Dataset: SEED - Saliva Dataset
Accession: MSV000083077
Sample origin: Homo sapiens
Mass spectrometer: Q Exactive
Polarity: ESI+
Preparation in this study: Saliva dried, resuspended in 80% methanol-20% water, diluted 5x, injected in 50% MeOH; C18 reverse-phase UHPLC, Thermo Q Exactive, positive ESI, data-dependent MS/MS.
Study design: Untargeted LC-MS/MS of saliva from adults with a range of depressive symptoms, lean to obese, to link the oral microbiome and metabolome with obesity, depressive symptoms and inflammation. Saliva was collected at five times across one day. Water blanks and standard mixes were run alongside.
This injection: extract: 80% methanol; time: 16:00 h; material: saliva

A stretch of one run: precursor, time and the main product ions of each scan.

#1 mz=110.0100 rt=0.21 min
MZ = 68.983; h = 30
MZ = 82.014; h = 14
MZ = 86.993; h = 48
MZ = 87.994; h = 3
MZ = 100.025; h = 60
MZ = 101.025; h = 5
MZ = 105.004; h = 100
MZ = 106.004; h = 8

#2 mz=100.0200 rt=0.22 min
MZ = 56.050; h = 5
MZ = 58.954; h = 9
MZ = 58.998; h = 89
MZ = 59.999; h = 7
MZ = 72.938; h = 4
MZ = 77.009; h = 68
MZ = 78.009; h = 6
MZ = 82.014; h = 100
MZ = 83.015; h = 6
MZ = 95.019; h = 15

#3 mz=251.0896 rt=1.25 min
MZ = 62.566; h = 4
MZ = 70.066; h = 22
MZ = 76.665; h = 6
MZ = 78.834; h = 5
MZ = 92.169; h = 5
MZ = 94.774; h = 5
MZ = 123.438; h = 5
MZ = 146.585; h = 6
MZ = 232.929; h = 25
MZ = 251.089; h = 100

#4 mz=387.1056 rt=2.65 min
MZ = 70.065; h = 25
MZ = 71.052; h = 6
MZ = 101.875; h = 7
MZ = 387.105; h = 100

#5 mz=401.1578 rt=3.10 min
MZ = 70.066; h = 37
MZ = 87.044; h = 43
MZ = 120.081; h = 11
MZ = 204.075; h = 7
MZ = 401.159; h = 100

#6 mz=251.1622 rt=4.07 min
MZ = 64.028; h = 6
MZ = 84.960; h = 11
MZ = 108.109; h = 7
MZ = 221.064; h = 6
MZ = 251.162; h = 100

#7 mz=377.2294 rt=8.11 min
MZ = 57.070; h = 100
MZ = 100.076; h = 12
MZ = 156.138; h = 69
MZ = 198.896; h = 3

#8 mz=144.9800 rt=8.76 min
MZ = 62.930; h = 16
MZ = 103.956; h = 11
MZ = 121.966; h = 100
MZ = 144.982; h = 5

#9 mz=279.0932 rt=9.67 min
MZ = 58.022; h = 5
MZ = 204.042; h = 10
MZ = 219.057; h = 12
MZ = 279.094; h = 100
